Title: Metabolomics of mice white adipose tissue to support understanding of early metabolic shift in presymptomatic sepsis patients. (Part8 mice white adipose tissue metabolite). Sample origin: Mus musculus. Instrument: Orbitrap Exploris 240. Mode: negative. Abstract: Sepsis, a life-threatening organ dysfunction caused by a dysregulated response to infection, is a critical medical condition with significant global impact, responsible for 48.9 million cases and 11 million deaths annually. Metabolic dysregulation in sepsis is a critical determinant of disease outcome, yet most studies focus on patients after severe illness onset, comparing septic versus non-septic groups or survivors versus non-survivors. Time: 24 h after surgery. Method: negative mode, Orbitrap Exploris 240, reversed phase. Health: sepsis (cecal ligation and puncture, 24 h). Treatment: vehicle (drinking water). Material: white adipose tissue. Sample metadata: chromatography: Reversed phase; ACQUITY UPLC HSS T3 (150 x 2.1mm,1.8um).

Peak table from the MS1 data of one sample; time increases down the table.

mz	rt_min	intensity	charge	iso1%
690.749	12.11	3.7e4	-	-
187.098	12.14	3.4e4	-	-
102.934	12.15	7.3e4	-	-
357.922	12.15	4.0e4	-	-
624.708	12.15	3.5e4	-	-
766.696	12.15	3.1e4	-	-
407.879	12.16	4.1e4	-	-
297.925	12.16	4.1e4	-	-
171.947	12.16	3.4e4	-	-
541.824	12.17	4.1e4	-	-
154.974	12.17	3.5e4	-	-
778.711	12.17	3.1e4	-	-
454.135	12.18	3.5e4	-	-
678.797	12.18	3.4e4	-	-
468.816	12.18	3.4e4	-	-
223.901	12.19	1.5e5	-	-
556.720	12.19	4.3e4	-	-
596.010	12.19	4.1e4	-	-
330.899	12.19	3.7e4	-	-
209.919	12.19	3.5e4	-	-
157.863	12.19	3.3e4	-	-
606.039	12.20	6.6e4	-	-
342.854	12.20	4.7e4	-	-
248.922	12.23	4.1e4	-	-
176.949	12.23	3.7e4	-	-
450.843	12.23	3.7e4	-	-
417.849	12.24	4.2e4	-	-
305.870	12.24	3.9e4	-	-
579.813	12.24	3.4e4	-	-
260.981	12.24	3.4e4	-	-
126.905	12.24	3.3e4	-	-
507.876	12.25	3.5e4	-	-
333.864	12.25	3.5e4	-	-
414.851	12.25	3.4e4	-	-
212.921	12.26	5.2e4	-	-
256.868	12.26	4.0e4	-	-
284.878	12.26	3.8e4	-	-
174.952	12.26	3.4e4	-	-
260.902	12.26	3.2e4	-	-
223.902	12.27	1.1e5	-	-
145.924	12.27	8.8e4	-	-
175.962	12.27	5.6e4	-	-
241.914	12.27	5.3e4	-	-
223.951	12.27	4.9e4	-	-
174.926	12.27	4.4e4	-	-
83.931	12.27	4.2e4	-	-
271.874	12.27	3.8e4	-	-
102.934	12.28	8.0e4	-	-
679.705	12.28	4.1e4	-	-
348.839	12.29	3.4e4	-	-
446.833	12.29	3.4e4	-	-
488.779	12.30	3.3e4	-	-
477.778	12.31	4.7e4	-	-
616.768	12.31	3.8e4	-	-
365.884	12.31	3.6e4	-	-
535.807	12.31	3.6e4	-	-
340.203	12.31	3.4e4	-	-
343.893	12.31	3.3e4	-	-
294.880	12.33	4.2e4	-	-
690.750	12.33	3.4e4	-	-
219.951	12.34	9.7e4	-	-
203.074	12.34	3.9e4	-	-
119.033	12.34	3.5e4	-	-
285.853	12.34	3.3e4	-	-
579.813	12.34	3.2e4	-	-
372.901	12.35	3.8e4	-	-
480.811	12.36	5.3e4	-	-
516.823	12.36	4.3e4	-	-
159.887	12.36	4.1e4	-	-
166.994	12.36	3.9e4	-	-
266.896	12.36	3.8e4	-	-
355.849	12.36	3.7e4	-	-
394.817	12.36	3.6e4	-	-
327.906	12.37	4.0e4	-	-
518.831	12.38	5.2e4	-	-
793.691	12.38	4.4e4	-	-
143.932	12.39	5.8e4	-	-
171.886	12.39	4.7e4	-	-
860.677	12.39	4.0e4	-	-
487.170	12.40	6.0e4	-	-
175.942	12.40	5.2e4	-	-
611.718	12.40	4.6e4	-	-
101.981	12.40	4.1e4	-	-
182.902	12.40	3.7e4	-	-
228.897	12.40	3.2e4	-	-
474.192	12.41	1.7e5	1	29
477.141	12.41	6.3e4	-	-
598.855	12.41	4.3e4	-	-
308.864	12.41	3.9e4	-	-
538.800	12.41	3.8e4	-	-
164.895	12.41	3.2e4	-	-
454.135	12.42	1.1e5	-	-
102.934	12.42	8.6e4	-	-
456.132	12.42	8.1e4	-	-
241.914	12.42	5.7e4	-	-
147.947	12.42	5.2e4	-	-
165.894	12.42	3.8e4	-	-
222.841	12.42	3.6e4	-	-
132.923	12.42	3.6e4	-	-
216.870	12.42	3.2e4	-	-
